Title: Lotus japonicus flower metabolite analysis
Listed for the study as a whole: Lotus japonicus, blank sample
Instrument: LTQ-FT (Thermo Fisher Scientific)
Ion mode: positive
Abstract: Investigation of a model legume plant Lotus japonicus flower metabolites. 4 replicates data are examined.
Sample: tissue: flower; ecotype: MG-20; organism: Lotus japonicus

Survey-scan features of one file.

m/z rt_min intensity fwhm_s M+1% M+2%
946.232 37.55 7.3e4 19 - -
487.086 37.62 9.8e4 13 - -
252.217 37.63 8.6e4 38 - -
281.066 37.83 1.2e5 12 - -
720.130 37.85 7.8e4 12 75 -
1159.197 37.86 8.5e4 15 - -
484.240 37.94 7.7e4 10 21 -
538.230 38.00 1.3e5 9 27 -
240.181 38.01 7.6e4 2 - -
818.292 38.01 1.6e5 10 41 12
578.153 38.13 8.1e5 11 28 6
858.214 38.13 3.6e5 9 41 12
298.093 38.13 1.9e5 13 13 -
266.233 38.17 1.5e5 730 - -
863.264 38.19 9.3e4 10 39 -
841.281 38.19 8.1e5 13 41 13
1336.432 38.27 7.8e4 8 76 28
479.120 38.32 2.6e6 12 24 4
974.263 38.33 7.7e5 8 48 15
300.061 38.34 1.2e5 2 - -
979.219 38.34 2.5e5 10 48 -
480.112 38.34 7.7e4 5 - -
524.178 38.36 7.0e4 11 - -
224.188 38.37 1.1e5 2 - -
501.102 38.38 1.6e5 14 - -
490.229 38.54 3.5e5 8 23 -
252.217 38.65 7.3e4 35 - -
667.300 38.67 4.7e5 9 36 8
689.283 38.67 7.1e4 9 35 -
668.283 38.71 1.7e5 2 - -
624.231 38.73 6.0e5 10 31 5
373.223 38.73 1.3e5 9 20 -
390.249 38.73 8.5e4 9 - -
1230.435 38.73 7.2e4 8 70 33
590.197 38.75 7.7e4 10 - -
589.194 38.78 2.6e5 10 - -
1088.333 38.78 1.4e5 8 56 -
1071.305 38.78 6.8e4 9 48 26
465.104 38.84 1.8e6 13 22 3
929.204 38.84 2.0e5 10 46 -
951.186 38.84 9.9e4 11 56 -
946.231 38.86 2.5e5 10 47 -
536.236 38.86 1.1e5 11 - -
487.086 38.88 7.5e4 15 - -
240.181 38.94 6.8e4 2 - -
249.201 39.08 1.1e5 3 - -
479.120 39.16 1.9e6 10 25 4
979.219 39.16 1.1e5 8 - -
501.101 39.17 1.4e5 9 - -
974.264 39.18 1.6e5 8 53 16
249.206 39.21 1.1e5 223 - -
667.301 39.21 2.0e5 10 - -
328.103 39.22 8.7e4 2 - -
388.161 39.23 4.4e5 10 23 -
944.253 39.24 1.6e5 7 45 19
388.154 39.33 2.1e5 2 - -
451.115 39.33 7.3e4 10 19 -
449.109 39.35 2.5e6 12 24 -
914.241 39.35 6.6e5 9 43 14
919.197 39.35 2.1e5 10 46 17
471.091 39.37 1.2e5 15 22 -
853.282 39.40 7.1e4 10 50 -
484.313 39.48 7.0e4 9 - -
746.312 39.49 1.4e5 8 35 -
366.177 39.62 3.1e5 10 18 -
886.209 39.67 2.5e5 16 45 -
435.093 39.68 2.3e6 16 22 -
870.186 39.68 7.0e4 14 38 -
366.168 39.71 1.4e5 2 - -
869.182 39.73 1.5e5 14 - -
271.189 39.74 7.3e4 3 - -
891.165 39.80 1.0e5 17 - -
644.316 39.83 1.2e5 8 - -
479.120 39.85 1.6e5 10 25 -
436.292 39.85 8.8e4 8 20 -
698.327 39.93 6.9e4 10 - -
479.120 40.14 9.5e4 12 - -
449.109 40.16 2.3e6 12 23 3
914.241 40.17 3.0e5 10 47 14
919.196 40.17 1.7e5 12 46 14
252.217 40.18 1.0e5 97 - -
471.091 40.22 1.0e5 17 - -
582.351 40.31 7.4e4 8 28 -
240.180 40.38 9.2e4 2 - -
479.120 40.45 2.8e5 8 - -
450.112 40.56 7.3e5 15 - -
271.189 40.60 1.1e5 8 - -
449.108 40.60 3.1e6 14 - -
897.215 40.60 1.9e5 13 - -
451.115 40.60 9.8e4 14 - -
595.169 40.60 7.4e4 12 - -
1345.327 40.61 6.8e4 12 72 -
898.218 40.62 9.2e4 13 35 -
919.197 40.64 8.4e4 16 - -
240.182 40.82 6.7e4 2 - -
493.135 40.92 7.0e4 9 22 -
449.109 41.07 7.5e5 11 22 -
914.240 41.07 7.4e4 8 42 -
642.205 41.19 6.9e4 9 30 -
652.226 41.33 1.0e5 10 32 -
570.314 41.41 1.3e5 9 27 -
629.232 41.64 1.0e5 9 26 -
570.240 41.86 9.4e4 9 22 -
207.159 41.88 6.9e4 8 - -
252.217 41.90 3.6e5 27 - -
224.186 41.90 1.7e5 13 12 -
207.159 41.93 7.3e4 5 13 -
253.220 41.96 8.4e4 15 - -
224.186 42.02 1.2e5 3 - -
419.098 42.04 8.7e5 11 21 -
854.217 42.04 1.3e5 8 46 15
271.189 42.06 7.0e4 2 - -
252.213 42.35 1.7e5 2 - -
419.265 42.46 3.2e5 10 22 -
436.291 42.46 1.5e5 10 23 -
667.300 42.46 9.2e4 9 38 -
441.247 42.47 2.0e5 10 - -
207.159 42.60 8.8e4 3 - -
207.161 42.78 8.8e4 3 - -
474.234 42.80 8.1e4 12 22 -
240.182 42.86 7.8e4 2 - -
207.161 42.93 7.3e4 2 - -
1353.646 43.06 7.9e4 10 66 31
463.125 43.10 1.4e5 10 22 4
459.224 43.15 9.3e4 10 22 -
476.250 43.15 8.6e4 9 24 -
804.390 43.31 1.7e5 8 41 11
436.292 43.31 1.5e5 10 22 -
510.162 43.34 5.0e5 11 27 4
331.082 43.35 1.6e5 11 20 -
1002.293 43.35 1.3e5 8 48 16
493.136 43.36 9.0e4 11 - -
972.283 43.37 2.0e5 8 47 16
1253.628 43.41 1.3e5 13 66 26
942.272 43.41 1.1e5 8 43 -
485.107 43.42 6.8e4 10 20 -
480.151 43.42 5.6e5 11 23 3
301.071 43.42 1.4e5 11 17 -
482.261 43.44 3.0e5 9 22 -
249.206 43.45 7.1e4 16 - -
240.180 43.82 6.9e4 2 - -
433.114 44.05 1.1e6 11 23 2
207.160 44.09 7.5e4 2 - -
207.161 44.16 8.1e4 2 - -
542.355 44.32 2.5e5 9 25 4
207.158 44.42 6.7e4 3 - -
252.212 44.59 1.4e5 2 - -
207.160 44.63 7.1e4 2 - -
284.203 44.65 9.6e4 3 - -
240.181 44.97 7.9e4 5 - -
284.203 45.08 1.1e5 2 - -
446.203 45.31 7.9e4 9 - -
1262.093 45.32 5.4e5 3 - -
1270.112 45.38 1.0e5 9 - -
1283.580 45.39 7.5e4 15 - -
1262.095 45.40 7.9e5 3 42 -
631.299 45.40 3.7e5 12 65 -
266.233 45.40 1.5e5 98 - -
1279.128 45.40 1.0e5 11 88 -
1270.615 45.40 9.0e4 11 50 -
1261.597 45.42 1.1e6 14 70 27
1278.626 45.42 9.7e4 12 92 32
1271.116 45.42 7.3e4 10 - -
249.206 45.44 8.5e4 131 - -
1262.104 45.46 7.2e5 3 - -
294.264 45.49 3.3e5 769 - -
1263.106 45.50 2.4e5 2 - -
600.362 45.54 1.3e5 9 28 -
207.159 45.57 7.0e4 3 - -
284.207 45.79 1.0e5 480 - -
932.323 46.05 7.4e4 10 56 17
207.159 46.08 6.9e4 2 - -
628.356 46.09 1.4e5 9 33 6
252.217 46.25 1.5e5 394 - -
1251.609 46.29 2.1e5 11 67 27
542.355 46.35 1.2e5 12 28 -
525.328 46.40 2.1e5 11 - -
673.287 46.49 7.1e4 9 - -
680.315 46.50 7.5e4 9 - -
651.305 46.53 3.7e5 10 36 8
466.266 46.53 6.9e4 9 - -
207.159 46.72 7.3e4 2 - -
266.233 46.97 1.3e5 13 - -
730.352 47.01 7.8e4 9 36 9
240.181 47.04 8.3e4 4 - -
252.211 47.21 1.1e5 3 - -
680.315 47.35 1.3e5 9 29 7
525.328 47.35 7.9e4 10 25 -
468.318 47.53 1.9e5 10 23 -
266.233 47.59 1.3e5 85 - -
240.170 47.87 7.5e4 3 - -
252.214 48.32 1.1e5 2 - -
249.206 48.48 1.3e5 21 - -
744.404 48.54 7.1e4 9 34 -
266.233 48.56 1.2e5 20 - -
252.211 48.61 8.0e4 3 - -
240.181 48.77 8.8e4 2 - -
752.337 48.91 1.1e5 15 37 8
252.211 49.01 9.8e4 3 - -
249.206 49.01 9.3e4 80 - -
